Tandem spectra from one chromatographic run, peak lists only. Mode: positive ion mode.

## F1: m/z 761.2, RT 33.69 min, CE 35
big peaks (>25%): 743.2,467.1,302.1
mid-size peaks (5-25%): 301.1,303.1,449.2,581.0,611.2,598.9,304.1,305.1,628.9,287.1,725.3,563.2

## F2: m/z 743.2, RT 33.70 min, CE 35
big peaks (>25%): 287.0

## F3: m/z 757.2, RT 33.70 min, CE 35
big peaks (>25%): 301.0
mid-size peaks (5-25%): 286.0

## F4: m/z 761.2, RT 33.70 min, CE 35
big peaks (>25%): 467.1,468.3
mid-size peaks (5-25%): 744.3,745.1,449.1,303.2
small peaks (<5%): 287.3,302.3,450.9,614.1,583.1,433.4

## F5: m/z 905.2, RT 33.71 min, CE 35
big peaks (>25%): 287.1,288.1
mid-size peaks (5-25%): 289.2
small peaks (<5%): 451.2

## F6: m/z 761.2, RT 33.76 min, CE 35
big peaks (>25%): 743.3,467.2
mid-size peaks (5-25%): 302.1,301.1,303.1,581.2,449.2,725.3,629.0,598.9,611.2,286.9,305.2,304.1,563.1

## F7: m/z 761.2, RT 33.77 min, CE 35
big peaks (>25%): 467.2,468.1
mid-size peaks (5-25%): 287.2,303.2,449.2,743.5,745.1,302.2,495.1,450.3
small peaks (<5%): 657.5,288.9,629.1,381.1,288.0

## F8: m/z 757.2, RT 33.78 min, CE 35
big peaks (>25%): 301.1
mid-size peaks (5-25%): 286.0

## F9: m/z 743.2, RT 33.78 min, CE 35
big peaks (>25%): 287.1

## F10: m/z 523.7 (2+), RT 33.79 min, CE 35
big peaks (>25%): 707.9,870.0,177.0,871.2
mid-size peaks (5-25%): 709.1,339.0,738.0,497.3,913.9,915.3,502.9,593.3,506.2,321.2
small peaks (<5%): 312.2,870.6,607.6,576.7,530.8,799.4,457.7,419.1,175.1,505.0

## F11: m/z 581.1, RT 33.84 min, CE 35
big peaks (>25%): 287.1

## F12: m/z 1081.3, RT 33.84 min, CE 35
big peaks (>25%): 919.2,449.1
small peaks (<5%): 448.5

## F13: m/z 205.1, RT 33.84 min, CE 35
big peaks (>25%): 188.0

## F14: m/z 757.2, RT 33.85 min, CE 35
big peaks (>25%): 301.1
mid-size peaks (5-25%): 286.1

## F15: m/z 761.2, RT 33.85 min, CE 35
big peaks (>25%): 467.1,468.2
mid-size peaks (5-25%): 743.1,744.3,449.4,287.0,451.0,612.5
small peaks (<5%): 745.1,583.2,677.9,287.9,303.0,495.0

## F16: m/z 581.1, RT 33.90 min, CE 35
big peaks (>25%): 287.0

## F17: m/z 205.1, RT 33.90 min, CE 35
big peaks (>25%): 188.0

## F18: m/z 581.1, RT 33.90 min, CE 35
big peaks (>25%): 287.1
mid-size peaks (5-25%): 288.0

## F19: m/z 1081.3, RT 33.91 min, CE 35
big peaks (>25%): 919.1,449.0

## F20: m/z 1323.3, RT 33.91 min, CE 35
big peaks (>25%): 1029.2,867.2
mid-size peaks (5-25%): 573.2,1191.2
small peaks (<5%): 735.2

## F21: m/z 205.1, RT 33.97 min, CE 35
big peaks (>25%): 188.0

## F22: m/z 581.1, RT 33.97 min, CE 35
big peaks (>25%): 287.0

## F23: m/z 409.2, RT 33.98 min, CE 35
big peaks (>25%): 205.1,187.9
small peaks (<5%): 146.0

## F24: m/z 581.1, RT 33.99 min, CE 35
big peaks (>25%): 287.1
mid-size peaks (5-25%): 288.1

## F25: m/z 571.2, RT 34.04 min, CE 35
big peaks (>25%): 205.0,188.0

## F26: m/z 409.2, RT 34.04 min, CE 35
big peaks (>25%): 205.0,188.0
small peaks (<5%): 145.9

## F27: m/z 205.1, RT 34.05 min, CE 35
big peaks (>25%): 189.0
mid-size peaks (5-25%): 188.1

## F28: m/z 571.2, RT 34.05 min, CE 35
big peaks (>25%): 205.0,188.0
mid-size peaks (5-25%): 206.0
small peaks (<5%): 189.0

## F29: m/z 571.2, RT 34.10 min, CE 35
big peaks (>25%): 205.0,188.0

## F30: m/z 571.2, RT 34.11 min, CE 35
big peaks (>25%): 205.0,188.0

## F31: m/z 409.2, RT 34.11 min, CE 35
big peaks (>25%): 205.0,188.0
small peaks (<5%): 146.0

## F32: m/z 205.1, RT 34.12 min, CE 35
big peaks (>25%): 188.9

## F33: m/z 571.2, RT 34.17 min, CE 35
big peaks (>25%): 205.0,187.9

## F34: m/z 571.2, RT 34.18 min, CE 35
big peaks (>25%): 205.0,188.0

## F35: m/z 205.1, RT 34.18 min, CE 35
big peaks (>25%): 189.0
small peaks (<5%): 188.1

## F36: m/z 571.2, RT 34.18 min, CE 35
big peaks (>25%): 205.0,206.0,188.0,207.0,189.0
mid-size peaks (5-25%): 190.0

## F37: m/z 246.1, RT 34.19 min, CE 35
big peaks (>25%): 228.1
mid-size peaks (5-25%): 200.1,237.6,218.0,134.0,204.8,219.2,156.0,226.1,224.1,202.2,144.2,85.8,137.9,174.0,130.0,160.0
small peaks (<5%): 174.9,146.9,229.3,162.3,236.8,223.3,152.1,172.0,220.2

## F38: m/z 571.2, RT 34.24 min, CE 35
big peaks (>25%): 205.0,188.0,206.0,189.0,207.0
mid-size peaks (5-25%): 190.0
small peaks (<5%): 555.3

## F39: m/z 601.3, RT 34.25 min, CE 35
big peaks (>25%): 205.0,188.0
mid-size peaks (5-25%): 379.0
small peaks (<5%): 259.2,360.9

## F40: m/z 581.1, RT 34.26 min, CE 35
big peaks (>25%): 287.1
mid-size peaks (5-25%): 288.1

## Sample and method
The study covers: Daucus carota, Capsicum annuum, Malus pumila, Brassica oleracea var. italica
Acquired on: LTQ-FT (Thermo Fisher Scientific)
Run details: isolate: KDRI2022_SE62_KP004; organism: Daucus carota; tissue: root
Study: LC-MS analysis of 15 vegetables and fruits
